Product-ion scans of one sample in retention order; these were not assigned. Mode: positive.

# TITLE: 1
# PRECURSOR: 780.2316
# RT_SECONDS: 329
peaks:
• 124.9991 -- 4
• 184.0730 -- 100
• 185.0757 -- 25
• 186.0772 -- 9
• 355.0677 -- 3
• 357.0673 -- 6
• 371.1015 -- 3
• 373.0973 -- 7
• 431.0882 -- 3
• 447.1199 -- 4
• 639.4974 -- 4
• 745.1913 -- 8
• 778.0546 -- 4
• 780.2330 -- 50
$$$$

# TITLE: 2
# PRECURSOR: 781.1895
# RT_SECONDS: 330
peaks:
• 184.0715 -- 47
• 185.0757 -- 12
• 186.0778 -- 7
• 283.0486 -- 2
• 356.0674 -- 2
• 357.0678 -- 3
• 358.0674 -- 3
• 373.0940 -- 3
• 374.0983 -- 3
• 432.0864 -- 2
• 448.1187 -- 2
• 640.5111 -- 2
• 746.1970 -- 6
• 781.1986 -- 100
$$$$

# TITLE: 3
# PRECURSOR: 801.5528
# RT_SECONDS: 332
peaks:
• 203.1421 -- 3
• 219.1738 -- 84
• 566.3602 -- 1
• 596.4781 -- 1
• 617.4551 -- 2
• 618.4586 -- 9
• 672.3997 -- 1
• 728.4644 -- 4
• 741.4511 -- 1
• 742.4515 -- 11
• 784.5270 -- 27
• 798.9896 -- 2
• 801.5460 -- 100
$$$$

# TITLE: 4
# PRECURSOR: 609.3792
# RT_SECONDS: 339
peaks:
• 59.0616 -- 10
• 59.0734 -- 2
• 442.3265 -- 1
• 592.4165 -- 10
• 592.4465 -- 11
• 609.3767 -- 100
$$$$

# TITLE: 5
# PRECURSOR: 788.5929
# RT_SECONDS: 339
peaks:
• 184.0733 -- 13
• 647.5038 -- 100
• 730.5384 -- 81
• 754.5400 -- 2
• 755.5438 -- 1
$$$$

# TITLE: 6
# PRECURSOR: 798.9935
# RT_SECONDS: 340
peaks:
• 149.0260 -- 27
• 184.0691 -- 7
• 184.0803 -- 28
• 391.2841 -- 32
• 450.3087 -- 35
• 528.2997 -- 100
• 613.4996 -- 13
• 613.5339 -- 54
• 626.1036 -- 41
• 781.5801 -- 46
• 793.4884 -- 61
$$$$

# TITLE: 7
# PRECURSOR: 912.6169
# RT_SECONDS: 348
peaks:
• 184.0739 -- 3
• 342.3091 -- 2
• 651.5357 -- 15
• 652.5368 -- 92
• 727.5645 -- 100
• 852.5583 -- 1
• 854.5744 -- 40
$$$$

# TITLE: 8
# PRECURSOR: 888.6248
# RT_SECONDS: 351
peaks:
• 184.0728 -- 8
• 341.3050 -- 2
• 342.3092 -- 1
• 627.5358 -- 5
• 628.5388 -- 30
• 703.5677 -- 1
• 830.5704 -- 100
• 888.6179 -- 25
$$$$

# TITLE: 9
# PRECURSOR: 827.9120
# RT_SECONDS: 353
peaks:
• 184.0733 -- 100
• 185.0789 -- 20
• 627.5228 -- 22
• 645.4858 -- 36
• 769.4886 -- 42
• 769.5496 -- 46
• 769.5759 -- 72
• 806.5607 -- 50
• 806.5900 -- 20
• 807.5507 -- 24
• 807.5878 -- 43
• 809.5605 -- 19
• 809.6058 -- 47
• 810.6008 -- 19
$$$$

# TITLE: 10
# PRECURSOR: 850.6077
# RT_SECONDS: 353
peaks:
• 184.0724 -- 12
• 341.3047 -- 2
• 651.5350 -- 88
• 665.5607 -- 1
• 695.5139 -- 3
• 709.5220 -- 1
• 792.5538 -- 100
• 832.5831 -- 1
$$$$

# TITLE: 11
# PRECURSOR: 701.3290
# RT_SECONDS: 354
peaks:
• 184.0718 -- 100
• 184.0863 -- 19
• 699.3077 -- 37
$$$$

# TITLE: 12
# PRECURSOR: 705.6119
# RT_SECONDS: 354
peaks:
• 86.0979 -- 1
• 125.0000 -- 3
• 184.0733 -- 100
• 185.0761 -- 37
• 186.0777 -- 16
• 687.5704 -- 7
• 703.3260 -- 2
$$$$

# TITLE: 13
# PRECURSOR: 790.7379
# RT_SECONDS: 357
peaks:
• 184.0730 -- 2
• 369.3498 -- 4
• 404.3884 -- 2
• 605.5413 -- 2
• 607.4728 -- 3
• 647.5043 -- 9
• 648.5055 -- 13
• 649.5113 -- 100
• 731.4634 -- 3
• 732.5481 -- 1
$$$$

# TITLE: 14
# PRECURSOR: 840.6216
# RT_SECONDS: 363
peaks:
• 184.0723 -- 10
• 653.5508 -- 10
• 654.5511 -- 15
• 655.5572 -- 79
• 657.4854 -- 2
• 697.5168 -- 2
• 698.5270 -- 4
• 699.5302 -- 100
• 781.4776 -- 3
• 782.5683 -- 85
$$$$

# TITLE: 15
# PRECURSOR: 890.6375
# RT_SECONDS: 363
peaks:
• 184.0728 -- 9
• 629.5483 -- 9
• 630.5526 -- 44
• 649.5275 -- 1
• 705.5759 -- 2
• 806.5752 -- 4
• 807.5747 -- 26
• 832.5859 -- 100
$$$$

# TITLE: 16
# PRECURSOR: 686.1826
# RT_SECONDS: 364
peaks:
• 207.0335 -- 4
• 223.0623 -- 12
• 266.9985 -- 6
• 281.0517 -- 25
• 297.0835 -- 13
• 341.0200 -- 5
• 355.0696 -- 63
• 371.1011 -- 35
• 373.0791 -- 5
• 429.0882 -- 11
• 447.0928 -- 1
• 447.1108 -- 1
• 669.1548 -- 3
• 686.1805 -- 100
$$$$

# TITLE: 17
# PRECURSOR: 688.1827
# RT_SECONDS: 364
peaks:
• 223.0624 -- 8
• 281.0513 -- 10
• 282.0534 -- 6
• 283.0490 -- 11
• 297.0819 -- 5
• 355.0675 -- 19
• 356.0716 -- 15
• 357.0664 -- 22
• 371.0984 -- 14
• 372.1028 -- 8
• 373.0988 -- 17
• 431.0846 -- 7
• 547.4756 -- 14
• 688.1855 -- 100
$$$$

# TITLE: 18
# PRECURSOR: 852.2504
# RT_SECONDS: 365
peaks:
• 281.0508 -- 4
• 341.0176 -- 4
• 355.0697 -- 17
• 356.0715 -- 8
• 357.0676 -- 12
• 371.1020 -- 12
• 372.1018 -- 7
• 373.1006 -- 10
• 429.0907 -- 5
• 431.0883 -- 6
• 445.1211 -- 6
• 447.1206 -- 7
• 817.2149 -- 14
• 852.2523 -- 100
$$$$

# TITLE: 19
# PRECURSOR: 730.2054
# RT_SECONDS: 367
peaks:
• 125.0037 -- 2
• 184.0741 -- 100
• 185.0727 -- 10
• 185.0844 -- 4
$$$$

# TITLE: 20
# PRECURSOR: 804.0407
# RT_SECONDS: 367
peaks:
• 184.0747 -- 100
• 185.0722 -- 6
• 782.5667 -- 53
• 783.5535 -- 59
• 783.5967 -- 32
• 784.5565 -- 44
• 784.5762 -- 8
$$$$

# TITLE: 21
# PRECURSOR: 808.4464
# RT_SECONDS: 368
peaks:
• 86.0972 -- 3
• 124.9994 -- 8
• 184.0723 -- 100
• 185.0752 -- 51
• 186.0769 -- 27
• 497.3421 -- 2
• 805.9960 -- 13
$$$$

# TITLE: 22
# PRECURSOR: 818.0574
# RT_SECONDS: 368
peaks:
• 184.0724 -- 21
• 478.3224 -- 2
• 550.3347 -- 2
• 623.5062 -- 2
• 645.4874 -- 13
• 646.4780 -- 8
• 769.4766 -- 14
• 770.4751 -- 11
• 806.5616 -- 100
• 807.5735 -- 80
• 808.5825 -- 3
• 809.5718 -- 2
• 810.6138 -- 2
• 818.0655 -- 13
$$$$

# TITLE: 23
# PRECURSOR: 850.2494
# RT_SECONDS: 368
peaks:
• 267.0002 -- 3
• 281.0516 -- 8
• 297.0829 -- 4
• 341.0187 -- 8
• 355.0690 -- 35
• 371.1021 -- 22
• 429.0891 -- 12
• 445.1192 -- 16
• 503.1043 -- 5
• 519.1364 -- 4
• 651.5325 -- 4
• 665.5538 -- 14
• 815.2164 -- 14
• 850.2502 -- 100
$$$$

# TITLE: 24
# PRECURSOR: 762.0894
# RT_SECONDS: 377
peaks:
• 125.0008 -- 4
• 184.0723 -- 100
• 185.0769 -- 39
• 186.0770 -- 30
• 187.0819 -- 4
• 623.5112 -- 3
• 759.1519 -- 4
$$$$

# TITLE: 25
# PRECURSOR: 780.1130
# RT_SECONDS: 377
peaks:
• 146.9837 -- 12
• 184.0733 -- 69
• 185.0836 -- 6
• 575.4968 -- 11
• 575.5269 -- 6
• 597.4868 -- 67
• 623.5003 -- 46
• 624.4944 -- 14
• 625.5094 -- 22
• 639.5291 -- 8
• 721.4780 -- 96
• 758.5672 -- 71
• 759.5735 -- 100
• 760.5764 -- 40
$$$$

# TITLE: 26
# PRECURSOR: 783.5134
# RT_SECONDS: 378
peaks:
• 86.0981 -- 3
• 125.0002 -- 8
• 184.0729 -- 100
• 185.0758 -- 43
• 496.3405 -- 3
• 497.3438 -- 4
• 781.0713 -- 15
$$$$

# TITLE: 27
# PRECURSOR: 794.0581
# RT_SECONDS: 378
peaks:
• 184.0743 -- 55
• 624.5018 -- 14
• 650.5219 -- 18
• 651.5217 -- 17
• 652.5285 -- 100
• 653.5265 -- 19
• 745.4718 -- 10
• 758.5439 -- 11
• 758.5790 -- 12
• 759.5778 -- 17
• 780.5679 -- 8
• 782.5475 -- 11
• 782.5808 -- 14
• 783.5720 -- 26
$$$$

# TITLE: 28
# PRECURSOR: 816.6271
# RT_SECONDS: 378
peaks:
• 184.0732 -- 14
• 631.5571 -- 1
• 675.5317 -- 36
• 758.5692 -- 100
• 808.5814 -- 2
• 809.5918 -- 1
$$$$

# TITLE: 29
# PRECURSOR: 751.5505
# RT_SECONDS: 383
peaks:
• 184.0685 -- 1
• 253.2533 -- 2
• 327.2921 -- 4
• 361.2618 -- 2
• 362.2666 -- 1
• 363.2835 -- 2
• 386.2772 -- 1
• 387.2847 -- 1
• 388.2948 -- 1
• 391.2782 -- 1
• 579.5344 -- 100
• 610.5233 -- 10
• 715.5153 -- 1
• 751.5413 -- 60
$$$$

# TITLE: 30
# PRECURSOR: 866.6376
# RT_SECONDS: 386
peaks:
• 184.0733 -- 5
• 681.5806 -- 1
• 725.5506 -- 100
• 808.5862 -- 53
$$$$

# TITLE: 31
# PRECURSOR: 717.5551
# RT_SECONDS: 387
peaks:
• 184.0735 -- 22
• 575.5030 -- 9
• 576.5065 -- 100
• 717.5551 -- 90
$$$$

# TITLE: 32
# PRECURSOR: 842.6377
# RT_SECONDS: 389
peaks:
• 184.0730 -- 11
• 657.5698 -- 3
• 659.4991 -- 11
• 701.5494 -- 80
• 783.4889 -- 11
• 784.5859 -- 100
$$$$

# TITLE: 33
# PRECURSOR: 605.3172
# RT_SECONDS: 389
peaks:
• 117.0103 -- 4
• 347.1663 -- 1
• 403.2222 -- 1
• 441.2756 -- 1
• 570.4789 -- 1
• 575.3040 -- 29
• 588.4532 -- 1
• 605.3148 -- 100
$$$$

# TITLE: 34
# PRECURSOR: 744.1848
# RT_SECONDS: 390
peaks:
• 184.0727 -- 1
• 575.5103 -- 2
• 601.5181 -- 9
• 602.5221 -- 43
• 603.5242 -- 100
• 726.5845 -- 2
$$$$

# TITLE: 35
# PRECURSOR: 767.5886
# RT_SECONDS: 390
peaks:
• 184.0728 -- 3
• 339.2903 -- 5
• 340.2927 -- 5
• 625.5195 -- 10
• 626.5222 -- 100
$$$$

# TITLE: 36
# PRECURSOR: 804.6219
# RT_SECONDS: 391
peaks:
• 184.0730 -- 34
• 605.5393 -- 3
• 605.5686 -- 2
• 621.4833 -- 11
• 626.5229 -- 3
• 649.5191 -- 94
• 663.5298 -- 9
• 745.4791 -- 9
• 745.5352 -- 2
• 746.5681 -- 100
• 782.5728 -- 3
$$$$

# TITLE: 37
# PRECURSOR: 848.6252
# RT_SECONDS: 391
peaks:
• 184.0727 -- 15
• 788.4834 -- 2
• 790.5714 -- 100
$$$$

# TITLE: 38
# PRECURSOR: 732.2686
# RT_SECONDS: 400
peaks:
• 125.0002 -- 3
• 184.0734 -- 100
• 185.0761 -- 11
• 591.5239 -- 2
• 714.5919 -- 2
$$$$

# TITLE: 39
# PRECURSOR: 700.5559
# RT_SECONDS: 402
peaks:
• 266.2844 -- 3
• 279.2685 -- 4
• 311.2564 -- 20
• 313.2733 -- 46
• 337.2733 -- 100
• 339.2927 -- 2
• 364.2601 -- 52
• 388.2590 -- 30
• 390.2765 -- 12
• 436.2889 -- 2
• 460.2825 -- 7
• 537.4875 -- 4
• 559.5084 -- 54
• 682.5162 -- 7
$$$$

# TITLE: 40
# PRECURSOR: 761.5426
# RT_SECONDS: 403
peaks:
• 86.0975 -- 4
• 125.0000 -- 11
• 166.0628 -- 2
• 184.0721 -- 100
• 184.8565 -- 6
• 184.9612 -- 6
• 185.0746 -- 38
• 496.3404 -- 3
• 497.3431 -- 5
• 505.3482 -- 2
• 523.3542 -- 2
• 578.5220 -- 3
• 759.1590 -- 21
$$$$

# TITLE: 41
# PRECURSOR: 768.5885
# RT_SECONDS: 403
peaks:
• 184.0727 -- 18
• 625.5255 -- 1
• 627.5344 -- 37
• 760.5887 -- 1
• 761.5930 -- 1
• 766.1309 -- 1
• 768.5838 -- 100
$$$$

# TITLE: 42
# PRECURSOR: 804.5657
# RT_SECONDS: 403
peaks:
• 184.0730 -- 90
• 550.3270 -- 4
• 663.5321 -- 100
$$$$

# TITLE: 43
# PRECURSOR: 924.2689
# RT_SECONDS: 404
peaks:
• 223.0647 -- 1
• 266.9984 -- 2
• 281.0520 -- 4
• 341.0191 -- 6
• 355.0701 -- 18
• 371.0995 -- 16
• 429.0897 -- 16
• 445.1176 -- 10
• 463.1223 -- 1
• 519.1312 -- 3
• 651.5406 -- 2
• 889.2078 -- 3
• 889.2426 -- 7
• 924.2646 -- 100
$$$$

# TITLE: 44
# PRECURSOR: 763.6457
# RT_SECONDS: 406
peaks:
• 124.9990 -- 3
• 184.0731 -- 100
• 185.0763 -- 49
• 186.0775 -- 37
• 187.0801 -- 6
• 378.2781 -- 4
• 379.2805 -- 3
• 385.2743 -- 7
• 386.2794 -- 8
• 622.5266 -- 4
• 761.1588 -- 7
$$$$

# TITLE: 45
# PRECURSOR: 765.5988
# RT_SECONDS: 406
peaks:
• 184.0721 -- 5
• 185.0751 -- 4
• 186.0776 -- 5
• 187.0806 -- 2
• 188.0816 -- 1
• 385.2772 -- 1
• 386.2764 -- 1
• 387.2829 -- 1
• 388.2811 -- 1
• 579.5334 -- 1
• 580.5372 -- 9
• 623.5107 -- 2
• 624.5065 -- 21
• 765.5958 -- 100
$$$$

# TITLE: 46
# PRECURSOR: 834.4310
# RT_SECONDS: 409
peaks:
• 86.0982 -- 5
• 125.0004 -- 10
• 184.0732 -- 100
• 184.8575 -- 7
• 184.9633 -- 6
• 185.0668 -- 5
• 185.1690 -- 6
• 506.3602 -- 3
• 524.3727 -- 9
• 550.3309 -- 4
• 651.5338 -- 4
• 831.9401 -- 32
$$$$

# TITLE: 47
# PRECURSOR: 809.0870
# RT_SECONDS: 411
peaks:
• 124.9996 -- 2
• 184.0731 -- 100
• 185.0769 -- 10
• 625.5157 -- 5
• 626.5151 -- 3
• 749.5189 -- 6
• 750.4933 -- 4
• 761.5878 -- 3
• 782.5533 -- 3
• 783.5659 -- 4
$$$$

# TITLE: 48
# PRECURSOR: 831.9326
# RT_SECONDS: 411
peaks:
• 184.0724 -- 100
• 185.0717 -- 6
• 649.5082 -- 11
• 690.5582 -- 5
• 748.5643 -- 4
• 773.5161 -- 15
• 773.6144 -- 12
• 786.5500 -- 5
• 788.4507 -- 9
• 810.5801 -- 10
• 810.6134 -- 10
• 811.6129 -- 21
• 812.6038 -- 5
• 812.6307 -- 8
$$$$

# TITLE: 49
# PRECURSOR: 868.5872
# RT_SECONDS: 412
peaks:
• 184.0728 -- 10
• 727.5628 -- 17
• 810.5997 -- 100
$$$$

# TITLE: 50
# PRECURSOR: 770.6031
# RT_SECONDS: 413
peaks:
• 184.0726 -- 14
• 341.3000 -- 1
• 342.3083 -- 2
• 343.3039 -- 1
• 627.5359 -- 2
• 628.5303 -- 3
• 628.5617 -- 1
• 629.5378 -- 31
• 760.5746 -- 1
• 770.5974 -- 100
$$$$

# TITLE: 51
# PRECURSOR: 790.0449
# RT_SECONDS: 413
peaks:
• 125.0025 -- 6
• 184.0729 -- 100
• 185.0751 -- 40
• 186.0784 -- 29
• 187.0816 -- 4
• 605.5460 -- 22
• 649.5142 -- 34
• 651.5217 -- 4
• 786.6082 -- 26
• 787.0880 -- 5
$$$$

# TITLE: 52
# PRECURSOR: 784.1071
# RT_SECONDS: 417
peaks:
• 184.0730 -- 100
• 185.0766 -- 6
• 724.4990 -- 3
$$$$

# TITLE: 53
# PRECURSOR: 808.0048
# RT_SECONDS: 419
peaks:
• 125.0004 -- 3
• 184.0729 -- 100
• 185.0766 -- 11
• 603.5363 -- 4
• 625.5142 -- 15
• 651.5355 -- 4
• 652.5411 -- 32
• 653.5339 -- 6
• 666.5548 -- 7
• 749.5089 -- 19
• 749.5732 -- 4
• 786.5942 -- 5
• 787.6051 -- 12
• 805.9890 -- 3
$$$$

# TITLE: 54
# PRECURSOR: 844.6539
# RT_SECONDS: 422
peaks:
• 184.0727 -- 10
• 659.5953 -- 3
• 703.5662 -- 24
• 786.6009 -- 100
$$$$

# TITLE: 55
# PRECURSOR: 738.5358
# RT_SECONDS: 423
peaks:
• 145.1033 -- 1
• 184.0828 -- 1
• 203.1810 -- 1
• 293.2776 -- 1
• 347.2585 -- 1
• 361.2731 -- 20
• 378.2763 -- 12
• 484.2814 -- 2
• 580.5288 -- 1
• 597.5231 -- 7
• 623.4972 -- 2
• 678.4894 -- 1
• 721.4726 -- 1
• 738.5433 -- 100
$$$$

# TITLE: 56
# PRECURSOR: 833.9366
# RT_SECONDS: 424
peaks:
• 124.9990 -- 1
• 184.0728 -- 70
• 185.0788 -- 3
• 649.5012 -- 1
• 649.5252 -- 1
• 650.5169 -- 14
• 745.5801 -- 2
• 773.5126 -- 1
• 774.5154 -- 14
• 774.5891 -- 4
• 775.5995 -- 100
• 808.5654 -- 3
• 808.5983 -- 2
• 831.9453 -- 2
$$$$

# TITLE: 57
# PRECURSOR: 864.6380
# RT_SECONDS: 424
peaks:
• 184.0731 -- 10
• 185.0762 -- 2
• 186.0753 -- 1
• 679.5616 -- 1
• 777.5709 -- 1
• 782.5732 -- 1
• 806.5693 -- 29
• 808.5837 -- 6
• 864.6379 -- 100
$$$$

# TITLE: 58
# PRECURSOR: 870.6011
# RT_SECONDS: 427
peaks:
• 184.0720 -- 3
• 665.5518 -- 1
• 685.6050 -- 3
• 687.5344 -- 10
• 729.5811 -- 5
• 787.5870 -- 1
• 811.5216 -- 11
• 812.6155 -- 31
• 870.5995 -- 100
$$$$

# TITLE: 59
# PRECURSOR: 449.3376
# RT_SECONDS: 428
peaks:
• 59.0622 -- 66
• 431.4475 -- 3
• 449.3349 -- 100
$$$$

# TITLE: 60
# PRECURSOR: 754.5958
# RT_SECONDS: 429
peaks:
• 252.2719 -- 1
• 264.2694 -- 5
• 364.2595 -- 3
• 365.2644 -- 4
• 366.2637 -- 2
• 389.3040 -- 4
• 390.3083 -- 10
• 391.3122 -- 7
• 562.5479 -- 1
• 574.5516 -- 12
• 576.5724 -- 1
• 592.5674 -- 3
• 613.5529 -- 18
• 754.5872 -- 100
$$$$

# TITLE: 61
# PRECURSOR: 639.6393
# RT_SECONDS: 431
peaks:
• 88.1123 -- 28
• 264.2682 -- 4
• 398.0673 -- 3
• 510.1823 -- 3
• 510.2032 -- 3
• 524.4716 -- 2
• 534.5251 -- 18
• 552.5388 -- 8
• 566.2525 -- 7
• 605.3069 -- 2
• 622.3138 -- 34
• 622.4168 -- 2
• 637.6185 -- 1
• 639.6393 -- 100
$$$$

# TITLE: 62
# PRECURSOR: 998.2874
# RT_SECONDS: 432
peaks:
• 223.0635 -- 1
• 266.9973 -- 2
• 281.0507 -- 6
• 297.0824 -- 1
• 341.0158 -- 6
• 355.0698 -- 18
• 371.1005 -- 20
• 415.0379 -- 1
• 429.0882 -- 14
• 445.1181 -- 14
• 503.1078 -- 8
• 519.1401 -- 3
• 963.2494 -- 13
• 998.2883 -- 100
$$$$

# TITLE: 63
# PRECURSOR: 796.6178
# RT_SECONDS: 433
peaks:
• 184.0730 -- 9
• 653.5493 -- 11
• 654.5529 -- 18
• 655.5560 -- 100
$$$$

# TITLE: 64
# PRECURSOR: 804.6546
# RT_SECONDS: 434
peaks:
• 184.0720 -- 30
• 385.2755 -- 4
• 386.2769 -- 8
• 387.2788 -- 5
• 417.3342 -- 2
• 418.3064 -- 3
• 419.3086 -- 4
• 420.3108 -- 2
• 621.4831 -- 3
• 635.5391 -- 4
• 663.5598 -- 9
• 745.4807 -- 4
• 746.6038 -- 100
• 761.5151 -- 2
$$$$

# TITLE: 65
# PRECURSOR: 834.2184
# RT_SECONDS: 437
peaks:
• 184.0728 -- 64
• 223.0634 -- 4
• 267.0005 -- 4
• 281.0530 -- 7
• 297.0843 -- 2
• 341.0168 -- 7
• 355.0692 -- 28
• 371.1014 -- 31
• 429.0876 -- 13
• 445.1204 -- 18
• 447.0988 -- 2
• 651.5255 -- 2
• 831.9390 -- 2
• 834.2201 -- 100
$$$$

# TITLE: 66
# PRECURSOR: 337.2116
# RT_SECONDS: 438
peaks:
• 55.0584 -- 1
• 59.0631 -- 100
• 254.1904 -- 2
• 279.0801 -- 4
• 337.2162 -- 37
$$$$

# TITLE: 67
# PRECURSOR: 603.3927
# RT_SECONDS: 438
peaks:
• 603.3333 -- 60
• 603.3784 -- 10
• 603.4637 -- 12
• 603.4886 -- 26
• 603.5317 -- 100
• 603.5603 -- 68
$$$$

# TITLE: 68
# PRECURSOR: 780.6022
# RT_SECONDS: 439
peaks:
• 308.3029 -- 3
• 387.2902 -- 48
• 388.2934 -- 90
• 389.2965 -- 57
• 392.2909 -- 29
• 393.2964 -- 40
• 394.2993 -- 21
• 511.3051 -- 6
• 512.3039 -- 5
• 637.5543 -- 5
• 638.5617 -- 9
• 639.5668 -- 100
• 762.5751 -- 7
• 778.0922 -- 4
$$$$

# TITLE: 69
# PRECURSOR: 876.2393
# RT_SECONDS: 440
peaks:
• 184.0754 -- 6
• 369.2130 -- 3
• 693.5389 -- 3
• 773.4916 -- 3
• 784.5960 -- 3
• 788.5895 -- 3
• 788.6384 -- 4
• 789.6137 -- 18
• 789.6622 -- 5
• 816.5210 -- 100
• 817.5167 -- 6
• 818.5724 -- 3
• 818.6180 -- 7
• 876.2465 -- 28
$$$$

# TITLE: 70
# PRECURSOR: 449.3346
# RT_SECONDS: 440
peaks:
• 59.0629 -- 87
• 149.1318 -- 2
• 449.3405 -- 100
$$$$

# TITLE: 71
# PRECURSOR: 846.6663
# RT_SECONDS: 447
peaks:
• 184.0734 -- 10
• 661.6113 -- 3
• 705.5821 -- 78
• 788.6179 -- 100
$$$$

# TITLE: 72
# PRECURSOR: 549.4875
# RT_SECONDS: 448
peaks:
• 95.0857 -- 1
• 121.1012 -- 1
• 219.2124 -- 1
• 252.2693 -- 3
• 253.2730 -- 3
• 264.2689 -- 37
• 265.2727 -- 34
• 282.2821 -- 4
• 283.2813 -- 4
• 519.5297 -- 2
• 531.5296 -- 9
• 547.7444 -- 2
• 547.8256 -- 1
• 549.4927 -- 100
$$$$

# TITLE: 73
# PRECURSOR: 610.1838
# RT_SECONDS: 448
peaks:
• 221.0848 -- 10
• 267.0008 -- 10
• 281.0517 -- 12
• 311.2593 -- 21
• 313.2747 -- 14
• 337.2745 -- 11
• 339.2903 -- 24
• 355.0717 -- 57
• 400.9870 -- 7
• 415.0354 -- 5
• 575.5051 -- 50
• 577.1241 -- 3
• 593.5144 -- 6
• 610.1838 -- 100
$$$$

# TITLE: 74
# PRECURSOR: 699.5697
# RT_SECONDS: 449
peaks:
• 59.0634 -- 12
• 339.2872 -- 8
• 551.4913 -- 1
• 579.5186 -- 11
• 579.5392 -- 13
• 601.4876 -- 2
• 601.5208 -- 20
• 601.5701 -- 5
• 639.4650 -- 1
• 682.4853 -- 11
• 682.5324 -- 4
• 682.5619 -- 7
• 699.5647 -- 100
$$$$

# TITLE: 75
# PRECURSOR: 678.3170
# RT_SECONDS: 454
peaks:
• 133.0886 -- 10
• 184.0739 -- 14
• 317.2510 -- 7
• 384.1469 -- 7
• 496.2640 -- 6
• 553.3474 -- 16
• 580.5334 -- 100
• 580.5668 -- 24
• 607.3947 -- 7
• 643.4990 -- 10
• 661.4468 -- 56
• 661.5236 -- 7
• 665.5028 -- 31
• 676.3185 -- 7
$$$$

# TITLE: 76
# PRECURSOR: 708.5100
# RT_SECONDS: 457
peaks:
• 184.0727 -- 1
• 383.1369 -- 1
• 439.2018 -- 1
• 495.2653 -- 7
• 551.3257 -- 10
• 607.3955 -- 16
• 659.5965 -- 1
• 663.4519 -- 40
• 667.2521 -- 1
• 685.4254 -- 1
• 708.5114 -- 100
$$$$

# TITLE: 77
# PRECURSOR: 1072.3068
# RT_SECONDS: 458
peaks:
• 266.9991 -- 1
• 281.0508 -- 4
• 341.0177 -- 4
• 355.0698 -- 16
• 371.1000 -- 15
• 429.0887 -- 11
• 445.1203 -- 11
• 503.1049 -- 5
• 519.1338 -- 2
• 577.1304 -- 1
• 664.4621 -- 2
• 665.4589 -- 3
• 1037.2684 -- 14
• 1072.3052 -- 100
$$$$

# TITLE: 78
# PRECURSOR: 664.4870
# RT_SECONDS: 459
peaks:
• 327.0779 -- 2
• 328.0798 -- 1
• 383.1421 -- 4
• 384.1436 -- 5
• 439.2010 -- 11
• 440.2055 -- 17
• 495.2659 -- 29
• 496.2693 -- 60
• 551.3267 -- 21
• 552.3306 -- 70
• 607.3879 -- 15
• 608.3933 -- 100
• 662.3364 -- 1
$$$$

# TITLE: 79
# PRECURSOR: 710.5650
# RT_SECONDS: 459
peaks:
• 365.3067 -- 38
• 385.2752 -- 11
• 411.2994 -- 5
• 496.2695 -- 5
• 552.3328 -- 4
• 609.3871 -- 4
• 665.4685 -- 9
• 669.2308 -- 5
• 669.2618 -- 4
• 669.4653 -- 4
• 675.5459 -- 12
• 675.5745 -- 7
• 693.5410 -- 20
• 710.5670 -- 100
$$$$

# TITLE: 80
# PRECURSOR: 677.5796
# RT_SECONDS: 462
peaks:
• 59.0631 -- 16
• 351.2230 -- 1
• 379.2816 -- 1
• 380.2879 -- 2
• 579.5336 -- 5
• 600.5135 -- 1
• 660.5156 -- 1
• 660.5494 -- 1
• 675.3289 -- 1
• 675.3635 -- 1
• 677.5768 -- 100
$$$$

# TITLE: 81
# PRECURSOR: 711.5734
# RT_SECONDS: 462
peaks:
• 59.0642 -- 4
• 283.2433 -- 3
• 365.3010 -- 5
• 366.2997 -- 4
• 366.3351 -- 3
• 388.2800 -- 3
• 666.4321 -- 2
• 666.4758 -- 3
• 676.5310 -- 5
• 691.5689 -- 5
• 693.6267 -- 5
• 694.5570 -- 12
• 694.5914 -- 5
• 711.5759 -- 100
$$$$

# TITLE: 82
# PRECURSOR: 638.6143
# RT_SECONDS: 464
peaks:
• 264.2671 -- 5
• 313.2745 -- 9
• 314.2746 -- 8
• 315.2789 -- 5
• 338.2758 -- 6
• 339.2873 -- 6
• 340.2932 -- 9
• 341.2961 -- 5
• 364.2906 -- 7
• 365.2945 -- 6
• 603.5234 -- 100
• 620.6026 -- 20
• 621.3208 -- 5
• 621.5391 -- 21
$$$$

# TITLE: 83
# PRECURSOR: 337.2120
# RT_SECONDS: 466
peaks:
• 59.0633 -- 100
• 201.0471 -- 2
• 279.0946 -- 3
• 279.1012 -- 3
• 337.2089 -- 48
$$$$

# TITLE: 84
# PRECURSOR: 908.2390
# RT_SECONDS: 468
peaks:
• 223.0632 -- 2
• 266.9999 -- 2
• 281.0511 -- 5
• 297.0810 -- 2
• 299.0616 -- 1
• 341.0188 -- 5
• 355.0688 -- 18
• 371.1013 -- 21
• 429.0870 -- 9
• 445.1205 -- 13
• 503.1107 -- 1
• 519.1420 -- 1
• 521.1177 -- 1
• 908.2394 -- 100
$$$$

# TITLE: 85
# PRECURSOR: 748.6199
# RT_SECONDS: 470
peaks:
• 184.0734 -- 14
• 385.2742 -- 1
• 607.5675 -- 60
• 746.2277 -- 1
• 748.6130 -- 100
$$$$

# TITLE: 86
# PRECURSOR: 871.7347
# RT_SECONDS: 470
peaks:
• 184.0730 -- 11
• 301.1405 -- 5
• 302.1459 -- 3
• 303.1465 -- 1
• 591.4885 -- 1
• 592.4991 -- 6
• 593.5015 -- 9
• 766.6504 -- 1
• 795.6661 -- 1
• 811.6794 -- 1
• 812.5580 -- 2
• 813.6815 -- 100
• 871.7349 -- 19
$$$$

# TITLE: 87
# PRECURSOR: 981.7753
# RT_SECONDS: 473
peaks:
• 413.2650 -- 100
• 591.4955 -- 52
• 697.5696 -- 2
• 981.7717 -- 85
$$$$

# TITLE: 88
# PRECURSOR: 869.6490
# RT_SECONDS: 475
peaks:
• 59.0622 -- 5
• 184.0728 -- 14
• 301.1413 -- 54
• 591.4927 -- 100
• 631.6178 -- 6
• 684.5972 -- 8
• 782.5564 -- 11
• 782.5929 -- 6
• 782.6271 -- 8
• 793.6556 -- 6
• 793.6832 -- 13
• 809.6493 -- 66
• 811.6070 -- 71
• 811.6812 -- 5
$$$$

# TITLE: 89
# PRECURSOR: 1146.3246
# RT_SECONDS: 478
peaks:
• 221.0834 -- 2
• 266.9985 -- 2
• 281.0504 -- 6
• 341.0178 -- 6
• 355.0702 -- 20
• 371.1007 -- 22
• 429.0881 -- 19
• 445.1202 -- 17
• 503.1068 -- 7
• 519.1379 -- 4
• 577.1261 -- 2
• 1095.2576 -- 2
• 1111.2900 -- 23
• 1146.3257 -- 100
$$$$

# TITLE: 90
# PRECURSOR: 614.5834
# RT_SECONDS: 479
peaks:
• 313.2728 -- 12
• 314.2773 -- 21
• 315.2797 -- 13
• 339.2914 -- 8
• 340.2920 -- 20
• 341.2953 -- 15
• 342.3124 -- 1
• 577.5230 -- 2
• 578.5200 -- 3
• 579.5264 -- 100
• 597.5388 -- 8
$$$$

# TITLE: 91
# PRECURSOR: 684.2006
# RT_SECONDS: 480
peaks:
• 147.0652 -- 3
• 207.0324 -- 5
• 221.0850 -- 9
• 267.0002 -- 4
• 281.0519 -- 6
• 295.1037 -- 3
• 341.0188 -- 28
• 355.0710 -- 22
• 400.9851 -- 4
• 429.0896 -- 50
• 445.1200 -- 1
• 475.0030 -- 2
• 489.0580 -- 2
• 684.2031 -- 100
$$$$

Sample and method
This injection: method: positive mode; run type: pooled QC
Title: Metabolomics Workbench ST000753 - GNPS - Comparison of the metabolome and lipidome of wild type and mdx/mTR mice
Keywords: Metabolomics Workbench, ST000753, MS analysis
